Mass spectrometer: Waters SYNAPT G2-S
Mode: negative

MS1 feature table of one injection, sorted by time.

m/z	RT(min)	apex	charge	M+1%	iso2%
343.139	7.49	2.9e2	-	-	-
293.178	7.49	2.6e2	-	-	-
395.204	7.51	7.5e2	1	41	-
277.142	7.51	6.4e2	-	-	-
541.024	7.51	5.6e2	-	-	-
273.027	7.51	4.2e2	-	-	-
279.123	7.51	3.8e2	-	-	-
311.150	7.51	2.9e2	-	-	-
184.098	7.51	2.5e2	-	-	-
266.139	7.51	2.4e2	-	-	-
389.194	7.54	6.6e2	-	-	-
373.184	7.54	6.1e2	-	-	-
547.011	7.54	3.3e2	-	-	-
530.063	7.54	2.9e2	-	-	-
351.179	7.55	4.1e3	1	21	-
384.183	7.55	5.2e2	-	-	-
405.187	7.55	4.2e2	-	-	-
277.105	7.55	3.7e2	-	-	-
215.002	7.55	2.4e2	-	-	-
311.221	7.57	3.1e3	-	-	-
335.184	7.57	5.7e2	-	-	-
313.236	7.57	5.7e2	-	-	-
377.158	7.57	4.3e2	-	-	-
383.205	7.57	3.9e2	-	-	-
403.171	7.57	3.3e2	-	-	-
293.138	7.59	2.4e3	1	18	-
253.016	7.59	5.3e2	-	-	-
611.133	7.59	4.9e2	1	49	-
499.170	7.59	4.3e2	-	-	-
414.155	7.59	3.5e2	-	-	-
241.143	7.59	2.4e2	-	-	-
309.170	7.60	6.5e2	-	-	-
296.092	7.60	4.9e2	-	-	-
474.083	7.60	2.9e2	-	-	-
173.997	7.60	2.6e2	-	-	-
253.050	7.62	4.9e2	-	-	-
253.108	7.62	3.2e2	-	-	-
186.929	7.62	2.5e2	-	-	-
124.007	7.62	2.4e2	-	-	-
173.060	7.64	6.8e2	-	-	-
499.213	7.66	7.3e2	-	-	-
323.021	7.66	6.9e2	-	-	-
255.102	7.66	4.0e2	-	-	-
296.095	7.66	3.9e2	-	-	-
249.084	7.66	2.5e2	-	-	-
283.060	7.67	3.3e3	1	18	-
309.205	7.67	8.7e2	-	-	-
268.037	7.67	8.2e2	-	-	-
403.045	7.67	5.7e2	-	-	-
372.181	7.67	3.5e2	-	-	-
398.122	7.67	2.8e2	-	-	-
303.124	7.69	9.0e2	-	-	-
403.042	7.69	5.4e2	-	-	-
385.076	7.69	3.5e2	-	-	-
792.374	7.69	2.5e2	-	-	-
535.250	7.72	2.8e3	-	-	-
351.015	7.72	7.4e2	1	33	-
271.059	7.72	3.4e2	-	-	-
313.147	7.72	2.6e2	-	-	-
305.140	7.74	9.3e2	1	23	-
355.120	7.74	7.8e2	-	-	-
362.078	7.74	2.8e2	-	-	-
121.030	7.75	3.8e2	-	-	-
259.063	7.77	9.4e2	-	-	-
293.139	7.77	3.3e2	-	-	-
379.171	7.77	2.6e2	-	-	-
395.042	7.77	2.4e2	-	-	-
361.076	7.79	2.0e3	-	-	-
359.205	7.79	1.9e3	-	-	-
237.112	7.79	1.7e3	1	16	-
342.227	7.79	1.5e3	-	-	-
377.194	7.79	1.0e3	1	26	-
291.036	7.79	5.8e2	-	-	-
551.043	7.79	3.0e2	-	-	-
307.190	7.79	3.0e2	-	-	-
500.219	7.79	2.8e2	-	-	-
320.033	7.79	2.6e2	-	-	-
194.081	7.80	1.0e3	-	-	-
350.032	7.80	5.3e2	-	-	-
375.177	7.80	3.2e2	-	-	-
381.223	7.80	3.0e2	-	-	-
955.424	7.80	2.8e2	-	-	-
199.996	7.82	2.2e3	-	-	-
209.084	7.82	1.1e3	1	18	-
333.005	7.82	9.7e2	-	-	-
212.001	7.82	2.7e2	-	-	-
351.179	7.84	1.8e3	-	-	-
275.058	7.84	1.8e3	1	17	-
257.048	7.84	7.9e2	-	-	-
791.383	7.84	5.2e2	-	-	-
265.144	7.86	3.7e3	1	18	-
328.157	7.86	7.9e2	1	21	-
954.430	7.86	7.2e2	-	-	-
279.195	7.86	2.8e2	-	-	-
386.161	7.87	3.1e2	-	-	-
333.169	7.90	2.1e3	1	23	-
322.045	7.90	3.9e2	-	-	-
394.166	7.90	2.6e2	-	-	-
191.018	7.90	2.4e2	-	-	-
702.271	7.92	1.0e3	1	43	-
194.905	7.92	3.4e2	-	-	-
311.221	7.94	2.5e3	1	29	-
445.219	7.94	4.8e2	-	-	-
185.119	7.94	3.9e2	-	-	-
335.184	7.95	2.4e3	-	-	-
379.210	7.95	3.5e2	-	-	-
200.494	7.95	2.8e2	-	-	-
498.284	7.97	2.5e3	1	29	9
304.156	7.97	4.7e2	-	-	-
225.076	7.99	3.2e2	-	-	-
390.139	7.99	3.2e2	-	-	-
689.315	7.99	2.9e2	-	-	-
631.378	8.00	4.2e3	1	48	-
387.091	8.00	1.2e3	1	26	-
711.291	8.00	3.9e2	1	72	-
474.109	8.02	4.1e2	-	-	-
160.018	8.02	2.7e2	-	-	-
402.108	8.02	2.7e2	-	-	-
412.138	8.04	2.8e3	1	18	7
351.179	8.04	1.3e3	1	24	-
313.238	8.04	8.0e2	-	-	-
499.715	8.04	5.3e2	-	-	-
464.098	8.04	5.1e2	-	-	-
711.284	8.04	4.6e2	1	61	-
315.253	8.06	1.5e3	-	-	-
689.307	8.06	5.7e2	1	41	-
444.075	8.06	4.6e2	1	44	-
411.977	8.06	3.8e2	-	-	-
442.116	8.06	2.7e2	-	-	-
384.088	8.06	2.4e2	-	-	-
204.980	8.06	2.3e2	-	-	-
307.153	8.08	1.3e3	1	16	-
377.156	8.08	4.8e2	-	-	-
314.052	8.08	2.6e2	-	-	-
360.146	8.08	2.5e2	-	-	-
293.211	8.10	3.8e3	1	20	-
391.173	8.10	6.6e2	1	26	-
343.246	8.10	4.6e2	-	-	-
393.135	8.10	4.2e2	-	-	-
393.191	8.10	3.5e2	-	-	-
341.002	8.10	3.4e2	-	-	-
413.146	8.10	3.0e2	-	-	-
311.221	8.14	7.2e2	-	-	-
393.187	8.14	2.6e2	-	-	-
538.309	8.15	2.4e3	-	-	-
365.195	8.15	1.2e3	1	33	-
438.952	8.15	2.9e2	-	-	-
813.360	8.15	2.4e2	-	-	-
315.252	8.17	3.8e3	-	-	-
793.392	8.17	3.4e3	1	48	-
355.247	8.17	1.8e3	-	-	-
200.498	8.17	4.4e2	-	-	-
422.979	8.17	2.7e2	-	-	-
295.226	8.19	1.3e3	-	-	-
638.323	8.19	1.2e3	1	39	-
953.428	8.19	1.1e3	-	-	-
377.192	8.19	3.6e2	-	-	-
443.205	8.19	3.5e2	-	-	-
526.028	8.19	2.4e2	-	-	-
317.138	8.20	2.8e2	-	-	-
342.136	8.22	1.7e3	1	14	-
795.398	8.27	6.4e2	-	-	-
345.136	8.27	2.8e2	-	-	-
939.414	8.27	2.6e2	-	-	-
493.033	8.28	9.4e2	1	28	-
530.064	8.28	5.8e2	-	-	-
552.303	8.28	5.4e2	-	-	-
291.163	8.28	3.3e2	-	-	-
299.221	8.30	6.7e2	-	-	-
447.131	8.30	6.1e2	-	-	-
279.123	8.30	2.8e2	-	-	-
602.185	8.30	2.4e2	-	-	-
544.260	8.32	3.3e3	-	-	-
249.112	8.32	9.6e2	-	-	-
379.048	8.32	4.3e2	-	-	-
239.068	8.32	3.2e2	-	-	-
632.311	8.34	4.2e3	-	-	-
279.232	8.34	2.9e3	-	-	-
251.128	8.34	2.6e3	1	14	-
348.185	8.34	2.5e2	-	-	-
673.386	8.34	2.4e2	-	-	-
411.975	8.34	2.4e2	-	-	-
373.163	8.35	1.9e3	1	35	-
367.210	8.35	1.1e3	-	-	-
347.184	8.35	5.2e2	-	-	-
265.147	8.35	3.1e2	-	-	-
311.166	8.35	2.9e2	-	-	-
200.989	8.37	3.1e2	-	-	-
363.213	8.39	1.1e3	-	-	-
395.150	8.39	1.1e3	-	-	-
233.154	8.39	6.4e2	-	-	-
353.198	8.39	2.5e2	-	-	-
309.170	8.39	2.4e2	-	-	-
224.018	8.39	2.4e2	-	-	-
277.217	8.40	6.0e2	-	-	-
409.140	8.40	3.4e2	-	-	-
351.179	8.40	2.4e2	-	-	-
614.324	8.42	5.8e2	-	-	-
499.169	8.42	2.6e2	-	-	-
221.154	8.45	1.4e3	-	-	-
419.169	8.45	5.5e2	-	-	-
343.225	8.45	4.4e2	-	-	-
795.402	8.45	3.3e2	-	-	-
363.179	8.47	2.3e3	1	23	-
551.044	8.47	5.2e2	-	-	-
293.178	8.47	4.2e2	-	-	-
816.375	8.47	2.8e2	-	-	-
200.994	8.47	2.8e2	-	-	-
393.134	8.48	6.4e2	-	-	-
317.211	8.48	5.1e2	-	-	-
456.085	8.48	4.2e2	-	-	-
325.182	8.48	3.0e2	-	-	-
368.214	8.48	2.5e2	-	-	-
258.991	8.50	4.3e2	-	-	-
309.173	8.50	3.9e2	-	-	-
347.180	8.50	2.3e2	-	-	-
293.212	8.52	3.4e3	1	21	-
361.198	8.52	3.3e2	-	-	-
263.128	8.54	7.5e2	-	-	-
200.987	8.54	5.5e2	-	-	-
285.078	8.54	4.5e2	-	-	-
271.227	8.55	1.4e3	-	-	-
313.236	8.55	1.2e3	-	-	-
371.126	8.55	5.3e2	-	-	-
269.210	8.55	4.4e2	-	-	-
295.229	8.55	3.5e2	-	-	-
551.035	8.55	2.6e2	-	-	-
297.243	8.57	4.3e3	1	16	-
815.373	8.57	4.1e2	-	-	-
640.337	8.57	4.1e2	-	-	-
301.158	8.57	3.5e2	-	-	-
438.954	8.57	2.8e2	-	-	-
371.241	8.59	1.4e3	-	-	-
315.252	8.59	8.3e2	-	-	-
343.246	8.59	4.1e2	-	-	-
191.020	8.59	2.6e2	-	-	-
379.211	8.59	2.5e2	-	-	-
608.313	8.60	4.5e3	-	-	-
255.232	8.60	2.7e3	-	-	-
791.377	8.63	1.2e3	-	-	-
954.433	8.63	5.4e2	-	-	-
423.168	8.65	3.7e2	-	-	-
355.248	8.65	3.6e2	-	-	-
265.146	8.65	2.6e2	-	-	-
792.380	8.70	5.8e2	-	-	-
269.211	8.70	4.9e2	-	-	-
953.432	8.72	5.8e2	-	-	-
330.173	8.74	7.1e2	1	25	-
530.070	8.74	3.6e2	-	-	-
500.222	8.75	5.6e2	-	-	-
795.401	8.75	4.1e2	-	-	-
172.097	8.75	3.8e2	-	-	-
250.144	8.77	2.8e3	-	-	-
271.229	8.77	7.1e2	-	-	-
293.211	8.77	3.4e2	-	-	-
377.194	8.77	2.5e2	-	-	-
395.150	8.79	2.7e3	1	28	-
311.200	8.79	7.6e2	-	-	-
335.176	8.79	3.4e2	-	-	-
360.130	8.79	2.9e2	-	-	-
956.447	8.82	6.0e2	1	25	-
313.111	8.82	5.2e2	-	-	-
309.107	8.82	3.0e2	-	-	-
373.199	8.83	1.4e3	1	20	-
363.214	8.83	4.1e2	-	-	-
401.155	8.83	3.6e2	-	-	-
345.169	8.85	1.5e3	-	-	-
955.442	8.87	7.1e2	-	-	-
462.294	8.88	5.4e2	-	-	-
264.160	8.88	3.8e2	-	-	-
415.270	8.88	3.4e2	-	-	-
533.231	8.88	3.2e2	-	-	-
596.283	8.88	2.5e2	-	-	-
552.362	8.90	1.9e3	-	-	-
492.343	8.90	1.4e3	-	-	-
954.437	8.90	2.8e2	-	-	-
415.245	8.92	3.7e3	-	-	-
399.182	8.94	1.1e3	-	-	-
367.244	8.94	9.0e2	-	-	-
397.167	8.94	3.2e2	-	-	-
248.958	8.95	2.8e2	-	-	-
717.353	8.97	6.4e2	-	-	-
415.172	8.97	4.3e2	-	-	-
329.173	8.97	2.9e2	-	-	-
400.183	9.00	2.5e2	-	-	-
610.366	9.02	3.5e3	1	27	8
325.109	9.02	2.1e3	1	22	-
550.346	9.02	9.3e2	-	-	-
313.110	9.05	1.7e3	-	-	-
387.216	9.05	4.3e2	-	-	-
367.212	9.07	2.5e2	-	-	-
500.723	9.07	2.4e2	-	-	-
312.203	9.08	1.6e3	-	-	-
505.297	9.08	5.2e2	-	-	-
293.178	9.08	3.7e2	-	-	-
425.161	9.08	3.2e2	-	-	-
265.149	9.08	2.4e2	-	-	-
568.356	9.10	1.4e3	-	-	-
341.140	9.10	2.7e2	-	-	-
297.242	9.12	2.1e3	-	-	-
429.260	9.14	2.5e3	-	-	-
397.166	9.14	2.2e3	1	41	-
359.185	9.14	5.2e2	-	-	-
309.143	9.14	4.3e2	-	-	-
953.421	9.14	2.8e2	-	-	-
571.284	9.14	2.5e2	-	-	-
373.165	9.14	2.3e2	-	-	-
313.110	9.15	2.2e3	-	-	-
292.130	9.15	1.4e3	-	-	-
791.381	9.15	5.8e2	-	-	-
385.117	9.15	3.9e2	-	-	-
731.369	9.18	2.9e2	-	-	-
369.142	9.20	1.6e3	1	20	-
271.227	9.20	8.6e2	-	-	-
446.176	9.20	2.8e2	-	-	-
745.385	9.22	1.1e3	1	49	-
429.287	9.23	4.2e2	-	-	-
283.263	9.23	3.2e2	-	-	-
401.082	9.23	2.8e2	-	-	-
278.220	9.27	1.9e3	-	-	-
375.146	9.27	1.5e3	-	-	-
385.199	9.27	1.4e3	-	-	-
429.187	9.27	7.4e2	-	-	-
171.947	9.27	3.8e2	-	-	-
475.085	9.27	2.8e2	-	-	-
195.065	9.27	2.5e2	-	-	-
339.125	9.30	3.2e3	-	-	-
340.128	9.30	1.3e3	-	-	-
187.097	9.30	3.6e2	-	-	-
188.986	9.32	6.1e2	-	-	-
413.230	9.32	5.9e2	-	-	-
299.094	9.32	2.7e2	-	-	-
365.141	9.36	1.5e3	-	-	-
384.188	9.36	7.0e2	-	-	-
121.029	9.36	4.3e2	-	-	-
453.192	9.36	3.4e2	-	-	-
172.098	9.36	2.4e2	-	-	-
173.081	9.36	2.4e2	-	-	-
451.197	9.38	1.7e3	-	-	-
425.161	9.38	1.1e3	-	-	-
385.186	9.38	4.4e2	-	-	-
430.157	9.38	3.3e2	-	-	-
285.243	9.38	2.8e2	-	-	-
792.382	9.38	2.6e2	-	-	-
815.374	9.38	2.6e2	-	-	-
265.108	9.40	3.2e2	-	-	-
377.194	9.40	3.1e2	-	-	-
209.079	9.40	2.7e2	-	-	-
355.120	9.42	7.7e2	-	-	-
435.310	9.42	5.3e2	-	-	-
251.128	9.42	4.3e2	-	-	-
531.066	9.42	3.7e2	-	-	-
473.179	9.42	3.6e2	1	45	-
552.242	9.42	2.8e2	-	-	-
266.994	9.42	2.6e2	-	-	-
437.222	9.42	2.6e2	1	45	-
427.177	9.43	1.4e3	-	-	-
299.258	9.43	1.3e3	-	-	-
112.986	9.43	8.5e2	-	-	-
165.979	9.45	6.8e2	-	-	-
498.926	9.45	4.4e2	-	-	-
443.298	9.47	3.4e2	-	-	-
193.086	9.47	3.3e2	-	-	-
186.928	9.47	2.6e2	-	-	-
351.146	9.48	2.5e3	1	21	-
381.136	9.48	1.3e3	1	35	-
297.243	9.48	1.2e3	-	-	-
321.205	9.48	1.1e3	-	-	-
419.201	9.48	5.5e2	-	-	-
365.141	9.48	5.2e2	-	-	-
836.575	9.48	2.5e2	-	-	-
200.986	9.50	6.0e2	-	-	-
431.149	9.50	5.5e2	-	-	-
452.202	9.50	4.3e2	-	-	-
525.029	9.50	2.6e2	-	-	-
383.187	9.52	2.3e3	-	-	-
153.019	9.52	5.2e2	-	-	-
381.171	9.52	4.8e2	-	-	-
248.960	9.52	4.6e2	-	-	-
437.217	9.52	3.5e2	-	-	-
316.946	9.52	3.0e2	-	-	-
596.288	9.52	3.0e2	-	-	-
269.045	9.55	2.9e2	-	-	-
218.996	9.56	3.1e2	-	-	-
199.851	9.56	2.4e2	-	-	-
134.895	9.58	2.5e3	-	-	-
551.243	9.58	9.4e2	1	35	23
136.892	9.58	7.9e2	-	-	-
363.161	9.58	4.1e2	-	-	-
144.045	9.58	3.2e2	-	-	-
235.099	9.58	2.9e2	-	-	-
186.930	9.58	2.5e2	-	-	-
347.185	9.60	2.0e3	-	-	-
451.199	9.60	1.1e3	-	-	-
391.155	9.60	7.4e2	-	-	-
245.012	9.60	6.0e2	-	-	-
273.075	9.60	3.4e2	-	-	-
361.162	9.60	2.7e2	-	-	-
135.894	9.60	2.5e2	-	-	-
117.929	9.63	5.8e2	-	-	-
